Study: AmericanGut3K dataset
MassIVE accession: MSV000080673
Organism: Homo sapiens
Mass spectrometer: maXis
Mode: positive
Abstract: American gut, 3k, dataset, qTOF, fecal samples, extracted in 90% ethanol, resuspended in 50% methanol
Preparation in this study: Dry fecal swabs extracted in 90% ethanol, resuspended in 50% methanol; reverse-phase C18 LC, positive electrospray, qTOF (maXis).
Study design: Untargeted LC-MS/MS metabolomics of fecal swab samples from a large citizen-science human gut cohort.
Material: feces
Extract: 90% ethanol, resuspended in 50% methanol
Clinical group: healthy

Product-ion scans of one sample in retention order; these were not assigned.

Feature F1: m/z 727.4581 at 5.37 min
89.066 5
133.084 5
216.176 5
357.275 6
358.283 6
361.311 5
405.248 5
406.176 5
413.266 27
414.276 7
415.282 100
416.283 29
424.236 5
433.292 26
434.293 7
721.326 6
722.297 8
724.333 5

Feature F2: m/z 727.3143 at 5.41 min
131.077 14
141.070 11
155.089 12
197.129 16
286.203 11
353.153 11
371.175 11
415.276 30
425.228 13
433.292 21
607.282 26
665.315 14
667.294 29
703.312 15
720.453 11
721.315 13
725.335 30
727.311 100

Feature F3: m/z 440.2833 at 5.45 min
98.983 8
103.032 7
109.102 7
197.028 8
201.100 6
216.069 16
259.163 8
268.266 17
270.264 8
299.259 100
300.260 11
303.120 6
378.142 6
379.221 11
394.425 6
422.266 19
437.080 6
440.278 43

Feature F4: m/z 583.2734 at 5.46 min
145.103 15
147.117 6
159.120 15
171.133 8
173.134 7
197.153 11
201.163 11
219.166 5
343.188 5
401.231 9
430.274 5
463.235 11
464.235 6
521.269 14
523.260 14
524.256 6
581.292 58
583.278 100

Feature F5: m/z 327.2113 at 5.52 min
83.084 5
159.010 6
163.142 4
165.118 3
171.012 3
191.170 3
196.055 4
199.045 4
205.065 3
206.166 5
245.089 3
255.101 3
265.191 4
273.162 5
285.151 4
289.915 3
325.170 4
327.212 100

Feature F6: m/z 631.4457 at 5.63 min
133.086 7
177.110 6
199.169 100
200.172 12
613.414 9
631.442 17

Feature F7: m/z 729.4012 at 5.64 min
89.057 17
95.086 13
157.102 16
167.087 14
175.123 16
199.171 26
248.214 17
294.245 12
337.236 13
371.162 25
405.204 14
437.191 13
649.452 100
650.450 43
651.450 15
726.349 19
726.413 13
727.370 21

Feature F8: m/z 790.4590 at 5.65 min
133.085 4
693.475 100
694.481 32
695.480 8

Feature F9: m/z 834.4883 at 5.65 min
89.059 5
125.061 3
133.087 4
495.205 3
507.272 4
733.561 7
734.550 3
737.504 100
738.509 62
739.506 9
740.509 3

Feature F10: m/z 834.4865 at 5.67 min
733.550 5
737.505 100
738.507 37
739.507 6
740.524 3

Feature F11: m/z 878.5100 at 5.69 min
133.083 4
177.118 3
313.284 4
555.266 3
776.589 4
777.592 12
778.583 4
781.528 100
782.534 48
783.527 13
784.532 5

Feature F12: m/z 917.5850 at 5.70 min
117.067 6
133.083 12
177.110 19
221.133 8
247.927 7
251.077 11
587.363 6
677.973 7
792.004 7
803.577 11
820.598 92
821.601 43
822.606 15
825.557 100
826.550 28
905.517 8
914.464 8
916.020 7

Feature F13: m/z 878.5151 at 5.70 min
89.058 6
133.084 4
777.569 13
781.451 5
781.531 100
782.534 42
783.522 8
783.542 9
784.540 3

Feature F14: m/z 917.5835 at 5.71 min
131.083 5
133.084 17
169.195 5
178.114 6
195.096 6
223.178 6
301.276 6
630.310 6
641.757 6
677.974 6
803.595 8
820.540 9
820.602 100
821.601 40
822.606 6
825.556 83
826.554 21
914.455 7

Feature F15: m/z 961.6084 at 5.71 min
127.077 7
133.084 18
175.096 8
183.117 9
280.173 8
302.273 7
490.338 10
513.957 7
719.334 7
725.386 7
847.609 9
848.605 9
864.567 8
864.628 63
865.620 37
869.519 14
869.580 100
870.584 29

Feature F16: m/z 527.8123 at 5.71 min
87.046 18
89.058 41
133.084 39
169.193 13
177.113 14
339.293 17
345.201 17
395.220 18
405.222 14
465.242 14
476.848 30
479.325 21
487.828 34
490.312 51
490.807 15
493.285 17
525.269 100
526.276 22

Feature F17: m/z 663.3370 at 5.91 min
133.094 4
177.109 9
221.136 6
283.174 4
285.229 6
427.257 4
543.386 10
544.389 6
563.402 5
583.440 16
584.453 9
607.322 5
617.935 5
620.871 4
643.462 5
660.483 8
661.483 4
663.339 100

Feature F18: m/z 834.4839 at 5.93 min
89.060 3
733.552 5
737.504 100
738.506 35
739.512 11

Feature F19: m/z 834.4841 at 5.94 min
719.487 3
732.556 3
733.549 7
737.504 100
738.504 35
739.511 11
740.511 4

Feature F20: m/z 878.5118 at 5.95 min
777.574 6
778.572 3
781.529 100
782.534 36
783.535 12

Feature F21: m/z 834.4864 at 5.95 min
733.554 8
737.504 100
738.505 37
739.503 8

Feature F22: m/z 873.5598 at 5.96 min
89.060 13
133.086 19
177.112 6
301.272 4
759.541 4
760.544 3
776.577 60
777.577 25
778.576 11
779.576 4
781.529 100
782.530 18

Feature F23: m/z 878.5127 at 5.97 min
133.084 5
777.580 7
778.575 6
781.530 100
782.533 40
783.541 13
861.499 4

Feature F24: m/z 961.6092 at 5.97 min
85.102 4
89.060 5
109.102 4
133.085 14
177.113 9
257.249 6
293.190 4
847.608 6
848.598 4
864.631 75
865.633 33
866.651 11
869.580 100
870.580 25
870.659 4
871.582 4
944.571 4
949.537 7

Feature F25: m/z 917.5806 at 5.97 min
89.059 6
133.084 18
167.085 4
175.095 3
177.111 9
213.221 4
221.142 4
257.248 4
301.269 4
577.135 4
803.576 5
820.601 59
821.601 26
822.602 13
825.555 100
826.558 17

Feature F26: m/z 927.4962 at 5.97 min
133.085 5
263.181 3
671.426 3
807.542 10
808.546 9
825.554 12
826.555 53
827.561 26
828.565 6
846.467 3
847.592 14
848.598 10
849.605 4
867.385 4
906.561 4
924.072 3
925.441 13
927.493 100

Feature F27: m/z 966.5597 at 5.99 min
89.060 6
864.627 5
865.633 14
866.638 5
869.580 100
870.583 36
871.585 14
872.591 4

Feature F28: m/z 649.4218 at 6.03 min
87.042 26
89.060 50
115.077 17
124.080 21
133.086 48
177.110 35
211.078 19
221.121 17
265.165 20
597.900 100
598.350 17
598.396 40
600.379 97
600.874 83
601.375 33
609.938 19
635.388 17
649.422 25

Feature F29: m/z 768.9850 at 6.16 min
87.043 5
89.059 27
133.085 30
175.096 5
177.111 21
221.138 8
243.152 5
247.207 14
265.166 5
291.231 13
757.997 15
758.497 10
759.000 7
760.476 5
760.977 7
766.506 98
767.010 79
768.987 100

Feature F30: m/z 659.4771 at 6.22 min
89.060 8
133.085 9
177.111 3
227.200 100
228.203 15
641.448 9
642.452 3
656.441 4
659.478 15
